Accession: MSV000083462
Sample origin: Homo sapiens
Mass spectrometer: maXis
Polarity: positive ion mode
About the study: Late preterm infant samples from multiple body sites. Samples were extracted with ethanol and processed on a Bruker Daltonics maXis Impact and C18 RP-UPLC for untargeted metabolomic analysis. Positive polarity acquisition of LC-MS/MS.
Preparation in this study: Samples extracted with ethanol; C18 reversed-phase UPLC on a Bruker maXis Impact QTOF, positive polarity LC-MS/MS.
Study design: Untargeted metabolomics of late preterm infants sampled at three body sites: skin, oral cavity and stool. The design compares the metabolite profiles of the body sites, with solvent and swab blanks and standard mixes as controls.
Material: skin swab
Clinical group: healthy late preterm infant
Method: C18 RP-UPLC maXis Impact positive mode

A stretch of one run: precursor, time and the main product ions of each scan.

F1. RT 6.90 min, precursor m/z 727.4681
727.458 [100], 725.456 [5], 724.951 [9], 724.447 [10], 291.241 [6], 247.213 [8], 177.118 [6], 144.081 [3], 133.090 [11], 89.063 [5]

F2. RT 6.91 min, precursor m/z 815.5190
815.513 [100], 813.521 [7], 813.010 [9], 812.503 [9], 291.241 [6], 247.213 [6], 177.118 [6], 144.081 [4], 133.090 [11], 89.063 [4]

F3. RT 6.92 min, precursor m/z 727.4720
727.463 [100], 725.459 [4], 724.957 [8], 724.453 [10], 291.243 [5], 247.216 [6], 177.120 [5], 133.091 [9], 121.069 [3], 89.063 [4]

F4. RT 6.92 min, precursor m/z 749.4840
749.477 [100], 747.475 [4], 746.973 [8], 746.466 [8], 291.243 [5], 247.215 [6], 177.119 [5], 144.083 [3], 133.091 [9], 89.064 [4]

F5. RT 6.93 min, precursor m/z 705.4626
703.443 [3], 702.942 [6], 702.441 [7], 366.154 [19], 365.150 [100], 291.243 [3], 247.215 [5], 177.119 [3], 163.082 [2], 133.091 [7]

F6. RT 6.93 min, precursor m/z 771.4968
771.490 [100], 769.490 [5], 768.990 [8], 768.483 [8], 291.244 [5], 247.214 [5], 177.119 [5], 144.083 [4], 133.091 [10], 89.064 [4]

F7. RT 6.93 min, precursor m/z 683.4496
681.431 [39], 680.928 [83], 680.426 [100], 366.154 [29], 291.242 [40], 247.215 [55], 177.119 [46], 133.091 [79], 121.069 [26], 89.064 [37]

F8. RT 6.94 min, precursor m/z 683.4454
683.438 [100], 681.434 [3], 680.931 [7], 680.430 [9], 291.245 [3], 247.217 [5], 177.120 [4], 133.092 [7], 121.070 [3], 89.064 [3]

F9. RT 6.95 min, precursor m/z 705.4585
705.452 [100], 702.945 [6], 702.444 [9], 366.155 [7], 365.152 [40], 291.244 [4], 247.217 [6], 177.120 [4], 133.092 [7], 89.065 [3]

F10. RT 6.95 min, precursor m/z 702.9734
451.250 [9], 365.152 [100], 291.244 [22], 247.216 [27], 177.120 [18], 166.097 [10], 144.083 [11], 133.092 [41], 121.070 [11], 89.064 [17]

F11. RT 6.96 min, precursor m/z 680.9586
366.156 [18], 365.152 [100], 337.120 [34], 291.244 [25], 247.217 [34], 177.120 [25], 166.098 [13], 144.084 [15], 133.092 [47], 89.065 [20]

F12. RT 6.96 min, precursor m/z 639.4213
637.403 [37], 636.905 [64], 636.400 [100], 451.249 [17], 291.245 [23], 247.216 [42], 177.120 [30], 133.092 [59], 121.070 [24], 89.064 [22]

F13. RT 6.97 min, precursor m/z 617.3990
617.395 [100], 615.389 [4], 614.887 [7], 614.387 [11], 540.028 [3], 247.217 [4], 177.120 [3], 133.091 [7], 121.070 [4], 89.064 [3]

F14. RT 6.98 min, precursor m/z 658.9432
451.249 [36], 365.151 [37], 291.244 [54], 247.215 [76], 177.119 [61], 166.097 [38], 144.083 [39], 133.091 [100], 121.070 [45], 89.064 [50]

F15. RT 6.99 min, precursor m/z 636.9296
451.249 [29], 407.222 [31], 291.246 [46], 247.215 [78], 177.119 [47], 166.097 [31], 144.083 [31], 133.091 [100], 121.070 [43], 89.065 [48]

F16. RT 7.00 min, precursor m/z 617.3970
617.393 [100], 615.387 [4], 614.887 [8], 614.384 [11], 540.026 [4], 247.216 [4], 177.120 [3], 133.091 [6], 121.070 [3], 89.064 [3]

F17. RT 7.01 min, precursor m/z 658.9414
451.248 [29], 365.151 [89], 291.244 [48], 247.215 [74], 177.120 [55], 166.097 [38], 144.083 [32], 133.092 [100], 121.070 [44], 89.064 [43]

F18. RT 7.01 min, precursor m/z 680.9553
366.153 [21], 365.150 [100], 337.118 [40], 291.243 [18], 247.216 [20], 177.120 [17], 144.083 [11], 133.091 [33], 121.070 [9], 89.064 [15]

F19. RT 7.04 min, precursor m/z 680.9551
366.153 [17], 365.150 [100], 337.117 [43], 291.244 [11], 247.216 [14], 177.120 [8], 144.082 [9], 133.091 [16], 121.069 [7], 89.064 [8]

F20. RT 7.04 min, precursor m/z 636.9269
451.246 [28], 337.118 [45], 291.243 [49], 247.215 [61], 177.120 [48], 166.096 [35], 144.082 [31], 133.090 [100], 121.069 [44], 89.064 [40]

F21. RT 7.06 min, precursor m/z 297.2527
251.245 [22], 183.145 [100], 169.166 [40], 169.128 [14], 153.133 [14], 135.122 [10], 121.105 [10], 109.106 [15], 95.089 [20], 81.074 [16]

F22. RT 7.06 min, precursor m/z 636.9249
451.246 [30], 338.119 [34], 337.116 [100], 291.241 [39], 247.214 [66], 177.118 [37], 144.084 [37], 133.090 [81], 121.070 [26], 89.064 [40]

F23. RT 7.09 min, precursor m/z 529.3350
529.334 [100], 527.329 [7], 526.830 [9], 526.658 [6], 526.326 [11], 247.212 [4], 233.084 [3], 133.091 [5], 121.067 [4], 89.064 [3]

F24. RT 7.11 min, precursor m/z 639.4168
639.419 [100], 637.401 [2], 636.897 [3], 636.389 [4], 247.211 [2], 177.118 [2], 144.082 [2], 133.090 [4], 121.070 [1], 89.063 [2]

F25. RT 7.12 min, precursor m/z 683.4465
683.447 [100], 681.438 [3], 680.420 [3], 367.156 [3], 366.151 [15], 365.146 [12], 338.117 [6], 337.116 [6], 177.118 [3], 133.089 [5]

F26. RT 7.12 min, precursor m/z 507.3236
505.311 [80], 504.814 [88], 504.309 [100], 421.231 [42], 277.104 [27], 177.119 [28], 149.065 [27], 133.089 [29], 121.068 [36], 89.063 [43]

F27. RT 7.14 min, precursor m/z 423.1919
423.191 [100], 421.298 [9], 421.258 [1], 420.293 [24], 371.224 [5], 354.217 [1], 353.210 [3], 302.155 [6], 301.150 [31], 180.995 [2]

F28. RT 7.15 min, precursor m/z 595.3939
595.396 [100], 593.379 [2], 592.868 [2], 592.369 [4], 177.117 [3], 163.080 [3], 149.064 [4], 144.082 [1], 133.088 [3], 89.062 [2]

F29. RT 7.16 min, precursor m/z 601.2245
601.225 [100], 599.379 [3], 480.187 [2], 479.183 [5], 382.113 [5], 381.108 [25], 365.149 [3], 261.118 [2], 234.089 [2], 233.087 [21]

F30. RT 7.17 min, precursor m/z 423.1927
423.194 [100], 421.296 [5], 420.293 [29], 372.220 [2], 371.220 [9], 353.214 [5], 302.155 [5], 301.150 [30], 180.993 [3], 133.088 [2]

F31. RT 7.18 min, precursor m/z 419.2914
419.292 [100], 371.222 [5], 353.212 [3], 339.236 [2], 301.148 [6], 293.148 [4], 197.017 [2], 187.033 [2], 163.082 [7], 105.037 [2]

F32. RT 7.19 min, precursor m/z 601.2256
601.225 [100], 599.373 [1], 480.188 [4], 479.184 [12], 382.111 [4], 381.108 [19], 365.148 [2], 261.120 [2], 234.089 [3], 233.086 [15]

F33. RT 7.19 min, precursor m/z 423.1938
423.194 [100], 421.301 [8], 420.296 [28], 372.227 [2], 371.222 [10], 353.211 [5], 302.154 [9], 301.153 [28], 180.990 [3], 105.038 [3]

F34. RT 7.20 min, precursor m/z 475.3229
475.323 [95], 473.361 [100], 472.815 [18], 472.316 [18], 427.338 [3], 318.221 [2], 251.090 [3], 218.108 [2], 163.081 [2], 133.088 [4]

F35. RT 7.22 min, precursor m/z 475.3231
475.322 [100], 473.360 [90], 472.815 [17], 472.314 [30], 427.329 [3], 381.324 [3], 251.093 [3], 149.068 [2], 145.106 [2], 133.091 [3]

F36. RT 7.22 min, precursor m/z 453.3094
453.308 [100], 451.298 [10], 450.800 [22], 450.300 [32], 428.786 [4], 428.294 [4], 205.051 [4], 161.068 [4], 133.088 [6], 89.063 [5]

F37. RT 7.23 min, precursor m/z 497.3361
497.337 [100], 495.814 [2], 495.312 [7], 494.835 [9], 494.324 [13], 333.212 [2], 221.145 [2], 133.091 [7], 121.067 [2], 89.064 [5]

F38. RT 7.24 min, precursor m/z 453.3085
453.308 [100], 451.298 [9], 450.802 [28], 450.298 [33], 296.200 [5], 277.105 [5], 233.077 [6], 205.054 [4], 133.089 [7], 89.064 [7]

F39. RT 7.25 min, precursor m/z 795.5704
795.569 [100], 793.999 [1], 793.553 [1], 793.514 [1], 792.991 [1], 133.090 [1]

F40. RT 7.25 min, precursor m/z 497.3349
497.335 [100], 495.330 [5], 495.288 [2], 494.826 [10], 494.324 [10], 333.200 [2], 319.147 [2], 261.118 [2], 133.090 [5], 89.063 [3]

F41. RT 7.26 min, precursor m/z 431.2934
431.294 [48], 429.332 [100], 428.787 [32], 428.287 [37], 406.773 [4], 406.269 [4], 277.102 [6], 274.694 [4], 274.190 [4], 251.088 [6]

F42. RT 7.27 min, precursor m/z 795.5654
795.565 [100], 793.553 [1], 793.509 [1], 478.265 [1], 477.266 [1], 133.087 [1]

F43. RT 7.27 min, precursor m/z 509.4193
507.344 [100], 333.202 [2], 327.210 [3], 289.167 [2], 251.086 [2], 177.117 [7], 149.139 [2], 133.089 [13], 89.063 [9], 85.101 [3]

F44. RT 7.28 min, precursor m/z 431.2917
431.293 [87], 429.330 [100], 428.784 [58], 428.283 [61], 277.103 [10], 251.082 [7], 215.031 [9], 133.091 [8], 105.037 [13], 89.062 [12]

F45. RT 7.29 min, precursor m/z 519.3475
519.347 [100], 517.385 [40], 516.840 [8], 516.338 [10], 333.197 [1], 177.115 [3], 166.096 [1], 144.078 [2], 133.088 [3], 89.063 [2]

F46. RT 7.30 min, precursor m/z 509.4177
507.342 [100], 362.242 [3], 340.226 [5], 327.209 [5], 233.079 [3], 177.117 [13], 133.089 [35], 89.062 [28], 85.105 [6], 71.091 [4]

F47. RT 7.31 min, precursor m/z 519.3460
519.346 [52], 517.384 [100], 516.835 [4], 516.336 [7], 89.062 [2]

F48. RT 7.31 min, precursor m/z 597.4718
595.870 [28], 595.391 [100], 479.177 [46], 381.103 [82], 233.084 [65], 177.116 [60], 163.080 [22], 149.063 [33], 133.089 [100], 89.063 [92]

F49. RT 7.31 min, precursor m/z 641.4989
639.900 [12], 639.415 [61], 638.380 [11], 406.777 [7], 406.273 [10], 183.213 [8], 177.117 [46], 133.089 [100], 89.063 [43], 85.105 [7]

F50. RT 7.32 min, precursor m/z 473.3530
473.357 [100], 471.347 [1], 471.285 [1], 450.307 [1], 333.198 [1], 221.143 [1], 177.117 [1], 133.089 [2], 102.071 [1], 89.063 [1]

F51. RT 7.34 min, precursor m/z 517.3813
517.384 [100], 515.378 [3], 515.332 [2], 514.822 [2], 514.324 [2], 362.240 [1], 296.206 [1], 177.115 [1], 133.089 [3], 109.110 [1]

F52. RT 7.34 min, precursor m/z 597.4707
595.873 [20], 595.394 [72], 381.103 [21], 233.083 [28], 221.143 [18], 177.116 [57], 163.080 [17], 133.090 [100], 89.063 [73], 85.104 [14]

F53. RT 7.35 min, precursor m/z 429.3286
429.330 [100], 406.270 [1], 321.125 [1], 277.102 [2], 251.085 [1], 233.078 [1], 149.063 [1], 133.089 [1], 105.038 [1], 89.065 [1]

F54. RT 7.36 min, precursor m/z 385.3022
385.301 [100], 362.239 [3], 277.101 [2], 251.086 [2], 233.076 [2], 207.059 [2], 205.097 [1], 183.088 [2], 181.043 [2], 161.064 [1]

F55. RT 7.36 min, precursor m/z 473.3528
473.356 [100], 471.340 [2], 471.304 [1], 450.293 [1], 318.215 [2], 251.084 [2], 133.087 [2], 117.093 [2], 105.037 [1], 99.082 [1]

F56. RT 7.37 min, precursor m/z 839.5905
839.590 [100], 837.574 [1], 501.271 [2], 177.115 [1], 89.062 [1]

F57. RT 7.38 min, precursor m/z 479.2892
477.332 [6], 349.149 [8], 293.086 [10], 275.074 [7], 237.021 [11], 220.014 [10], 219.010 [100], 200.999 [9], 191.014 [15], 137.003 [46]

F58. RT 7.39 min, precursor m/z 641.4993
639.409 [2], 338.117 [16], 337.113 [70], 327.213 [3], 326.210 [15], 325.207 [100], 177.116 [4], 133.089 [10], 89.063 [7]

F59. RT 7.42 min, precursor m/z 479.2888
477.330 [9], 476.320 [7], 293.086 [7], 237.023 [8], 220.017 [9], 219.010 [100], 201.000 [8], 191.015 [20], 137.003 [45], 133.089 [10]

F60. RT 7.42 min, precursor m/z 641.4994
639.421 [3], 339.120 [3], 338.115 [14], 337.113 [67], 327.214 [3], 326.209 [19], 325.206 [100], 177.115 [6], 133.090 [9], 89.063 [7]

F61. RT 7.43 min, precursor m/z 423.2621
237.059 [5], 199.005 [16], 181.997 [4], 180.994 [100], 162.983 [34], 152.999 [45], 134.988 [11]

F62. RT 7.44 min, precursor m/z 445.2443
445.244 [32], 443.346 [100], 390.183 [2], 389.180 [15], 371.169 [2], 343.172 [2], 333.116 [6], 315.105 [10], 259.041 [7], 179.073 [8]

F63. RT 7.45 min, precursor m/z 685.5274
683.432 [12], 472.811 [9], 472.309 [18], 446.249 [16], 445.245 [100], 389.185 [8], 183.216 [9], 177.118 [17], 133.089 [48], 89.062 [27]

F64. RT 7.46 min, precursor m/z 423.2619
237.058 [4], 199.005 [17], 181.998 [5], 180.994 [100], 162.983 [37], 152.999 [48], 134.988 [11]

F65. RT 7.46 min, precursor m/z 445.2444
445.245 [30], 443.346 [100], 390.184 [2], 389.180 [14], 371.169 [2], 343.174 [2], 333.116 [6], 315.105 [9], 259.041 [7], 179.073 [8]

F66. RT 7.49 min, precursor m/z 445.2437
445.244 [16], 443.345 [100], 389.180 [8], 333.116 [4], 315.105 [5], 259.041 [4], 179.072 [5]

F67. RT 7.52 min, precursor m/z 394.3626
226.925 [24], 195.128 [100], 177.117 [27], 147.129 [24], 135.122 [26], 133.085 [90], 89.062 [77]

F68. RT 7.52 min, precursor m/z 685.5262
683.927 [7], 683.430 [10], 682.464 [7], 446.252 [18], 445.243 [100], 389.178 [8], 183.213 [13], 177.116 [23], 133.089 [58], 89.063 [31]

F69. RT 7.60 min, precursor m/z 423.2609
237.059 [4], 199.005 [20], 181.998 [7], 180.994 [100], 171.009 [2], 162.982 [31], 152.998 [52], 134.986 [9], 133.089 [5], 89.062 [5]

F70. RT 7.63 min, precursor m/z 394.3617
195.126 [56], 151.095 [30], 133.090 [100], 89.063 [83]

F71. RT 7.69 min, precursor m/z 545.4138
545.414 [100], 543.390 [2], 543.358 [1], 337.111 [5]

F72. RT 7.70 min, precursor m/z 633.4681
633.470 [100], 631.451 [2], 631.372 [1], 631.256 [7], 630.252 [17], 508.217 [2], 410.134 [4], 409.140 [2], 262.119 [3], 261.112 [3]

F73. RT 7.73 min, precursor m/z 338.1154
338.115 [100], 177.012 [17], 158.999 [37]

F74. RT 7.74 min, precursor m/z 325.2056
325.207 [15], 197.017 [4], 187.230 [11], 186.226 [100], 184.215 [9]

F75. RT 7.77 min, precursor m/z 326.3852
326.386 [100], 215.027 [1], 187.226 [3], 186.226 [19], 184.209 [2], 163.033 [1]

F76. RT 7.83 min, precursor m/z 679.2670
677.496 [83], 367.152 [6], 366.148 [28], 365.144 [100], 338.116 [11], 337.110 [53]

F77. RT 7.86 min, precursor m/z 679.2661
677.495 [79], 677.412 [6], 366.146 [20], 365.143 [100], 338.116 [8], 337.111 [52]

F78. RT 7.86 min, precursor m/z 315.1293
150.065 [10], 149.062 [100], 106.039 [4], 105.036 [36]

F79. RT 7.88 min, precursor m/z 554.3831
554.384 [100], 552.378 [2], 551.875 [3], 551.377 [2], 551.340 [3], 310.199 [1], 133.082 [2], 117.092 [2]

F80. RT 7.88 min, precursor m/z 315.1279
150.067 [11], 149.063 [100], 105.036 [25]

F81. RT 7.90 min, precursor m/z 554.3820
554.384 [100], 552.376 [2], 551.873 [2], 551.651 [2], 551.368 [6]

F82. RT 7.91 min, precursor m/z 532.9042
531.397 [100], 117.093 [5], 115.078 [4], 108.087 [4]

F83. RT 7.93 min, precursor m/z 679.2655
677.497 [34], 677.396 [3], 367.151 [3], 366.147 [24], 365.143 [100], 338.115 [10], 337.112 [42]

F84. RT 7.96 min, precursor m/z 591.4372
591.441 [5], 589.440 [57], 429.385 [5], 413.376 [5], 412.374 [31], 411.370 [100]

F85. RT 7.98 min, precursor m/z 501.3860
501.387 [100], 499.378 [4]

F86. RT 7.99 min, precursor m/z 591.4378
591.434 [9], 589.442 [100], 429.380 [4], 413.376 [4], 412.375 [23], 411.371 [97], 121.069 [2]

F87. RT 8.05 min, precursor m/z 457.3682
455.360 [100], 440.370 [13], 439.364 [16], 437.350 [11], 422.359 [21], 421.355 [45], 404.346 [9], 395.340 [7], 161.136 [9], 121.106 [10]

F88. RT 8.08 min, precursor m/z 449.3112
449.311 [100], 447.314 [10], 447.265 [5]

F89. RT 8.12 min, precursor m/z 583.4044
583.404 [100], 581.378 [3], 580.891 [1], 580.393 [2], 567.446 [1], 447.301 [1], 337.111 [1], 233.178 [1]

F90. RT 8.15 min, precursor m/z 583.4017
583.403 [100], 581.389 [1], 581.297 [2], 580.897 [1], 580.393 [3], 580.364 [2], 558.021 [2], 447.304 [2], 337.106 [1], 89.061 [1]

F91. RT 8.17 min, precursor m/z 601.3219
601.323 [100], 546.263 [6], 545.260 [16], 527.248 [12], 501.269 [5], 499.254 [7], 471.185 [8], 315.103 [31], 259.039 [12], 179.071 [8]

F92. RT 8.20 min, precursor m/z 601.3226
601.323 [100], 545.259 [16], 527.248 [16], 501.269 [5], 499.253 [12], 471.184 [10], 316.106 [6], 315.103 [40], 259.039 [16], 179.072 [14]

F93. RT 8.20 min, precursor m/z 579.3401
449.202 [7], 319.064 [13], 264.003 [10], 263.000 [100], 244.989 [19], 237.057 [8], 235.005 [34], 219.009 [9], 199.002 [9], 180.993 [44]

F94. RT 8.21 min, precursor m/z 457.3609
457.358 [100], 455.355 [2], 341.277 [3], 217.038 [4], 199.028 [20], 171.032 [4], 154.030 [2], 153.021 [6], 149.060 [2], 127.041 [7]

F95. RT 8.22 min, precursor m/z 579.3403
319.063 [13], 264.003 [9], 263.000 [100], 244.988 [19], 237.057 [8], 235.004 [39], 219.009 [9], 216.993 [9], 199.003 [10], 180.993 [43]

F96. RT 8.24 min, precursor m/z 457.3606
457.358 [100], 455.355 [6], 199.027 [41], 197.009 [6], 171.033 [5], 169.016 [5], 161.133 [5], 153.023 [5], 149.063 [7], 127.041 [15]

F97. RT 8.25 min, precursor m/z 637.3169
637.317 [41], 583.261 [6], 582.256 [32], 581.253 [100], 526.195 [10], 525.190 [33], 394.095 [6], 393.093 [38], 337.030 [26], 147.119 [7]

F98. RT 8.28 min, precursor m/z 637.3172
637.317 [36], 582.256 [36], 581.254 [100], 526.191 [9], 525.190 [35], 469.125 [6], 394.097 [7], 393.093 [39], 337.030 [31], 147.120 [8]

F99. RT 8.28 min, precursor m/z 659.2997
659.302 [100], 657.468 [10], 639.333 [2], 602.328 [2], 601.321 [6]

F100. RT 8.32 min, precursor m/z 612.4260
612.424 [100], 609.403 [2], 609.347 [2], 561.250 [2], 315.099 [3], 269.141 [4], 259.041 [2], 199.005 [2], 180.993 [2], 179.070 [2]

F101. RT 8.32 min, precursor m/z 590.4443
533.253 [48], 397.226 [100], 379.216 [99], 245.105 [31], 233.094 [32], 227.097 [30], 189.042 [38], 180.993 [33], 143.036 [39], 117.093 [42]

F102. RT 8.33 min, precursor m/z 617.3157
617.318 [100], 561.256 [14], 558.027 [28], 540.016 [66], 477.995 [27], 476.002 [18], 455.997 [18], 393.976 [17], 315.102 [33], 269.140 [27]

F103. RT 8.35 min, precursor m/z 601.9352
546.258 [10], 545.260 [44], 528.249 [12], 527.250 [35], 505.347 [11], 499.254 [24], 471.184 [22], 315.103 [100], 259.039 [40], 179.071 [30]

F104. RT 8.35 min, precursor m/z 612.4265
612.424 [100], 609.413 [2], 609.343 [3], 561.255 [2], 417.247 [2], 315.105 [4], 269.141 [3], 259.038 [2], 180.993 [2], 117.093 [2]

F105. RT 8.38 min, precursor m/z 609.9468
607.419 [100], 505.338 [71], 447.297 [77], 397.316 [71], 313.203 [70], 180.993 [83], 175.134 [99], 117.093 [68]

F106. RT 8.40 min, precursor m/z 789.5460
789.547 [100], 787.440 [2], 551.320 [3], 475.320 [1], 445.242 [2], 366.149 [1], 365.143 [2], 337.110 [2], 310.287 [2], 309.281 [3]

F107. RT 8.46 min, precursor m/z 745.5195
745.521 [100], 743.514 [3], 743.468 [2], 743.405 [2], 742.507 [2], 365.140 [2], 337.110 [2]

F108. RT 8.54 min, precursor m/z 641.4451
641.445 [100], 639.906 [1], 639.441 [2], 563.386 [1], 505.338 [1], 389.261 [1], 338.108 [1], 337.108 [6], 326.203 [1], 325.204 [7]

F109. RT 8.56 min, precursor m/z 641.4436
641.444 [100], 639.410 [2], 638.432 [1], 621.435 [1], 447.304 [1], 389.257 [1], 337.111 [2], 325.202 [4], 175.137 [1], 117.093 [2]

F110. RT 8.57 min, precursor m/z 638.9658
635.464 [19], 581.261 [17], 447.299 [19], 337.111 [100], 331.220 [19], 326.208 [18], 325.206 [54], 310.290 [17], 309.280 [45], 117.092 [28]

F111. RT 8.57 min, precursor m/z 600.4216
598.407 [19], 597.902 [67], 597.399 [100], 574.397 [6], 545.263 [5], 527.241 [5], 499.259 [7], 365.134 [12], 315.102 [12], 261.119 [5]

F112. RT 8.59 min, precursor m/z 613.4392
613.441 [100], 611.924 [9], 611.411 [17], 610.907 [3], 610.409 [7], 337.109 [3]

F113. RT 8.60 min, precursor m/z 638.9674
637.443 [54], 635.497 [42], 635.433 [45], 447.295 [38], 389.263 [37], 337.108 [100], 326.207 [33], 325.203 [74], 175.134 [30], 117.094 [44]

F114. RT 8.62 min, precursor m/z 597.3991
597.399 [100], 595.436 [5], 595.371 [6], 574.398 [6], 499.247 [4], 365.136 [4], 315.106 [7]

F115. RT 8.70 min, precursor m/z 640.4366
640.437 [100], 638.433 [2], 637.439 [5], 637.353 [3], 337.111 [6], 325.201 [8], 115.078 [4]

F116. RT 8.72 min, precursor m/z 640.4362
640.438 [100], 638.466 [3], 638.397 [4], 637.358 [4], 337.108 [10], 325.203 [14]

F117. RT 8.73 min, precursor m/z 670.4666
670.464 [100], 668.522 [1], 668.422 [3], 667.516 [3], 667.486 [2], 667.419 [5], 365.139 [2], 337.113 [2], 325.201 [2], 117.091 [1]

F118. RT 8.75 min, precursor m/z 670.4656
670.465 [100], 668.415 [2], 667.524 [2], 667.438 [3], 667.398 [3], 447.301 [1], 365.136 [1], 186.127 [1], 175.141 [1], 117.092 [3]
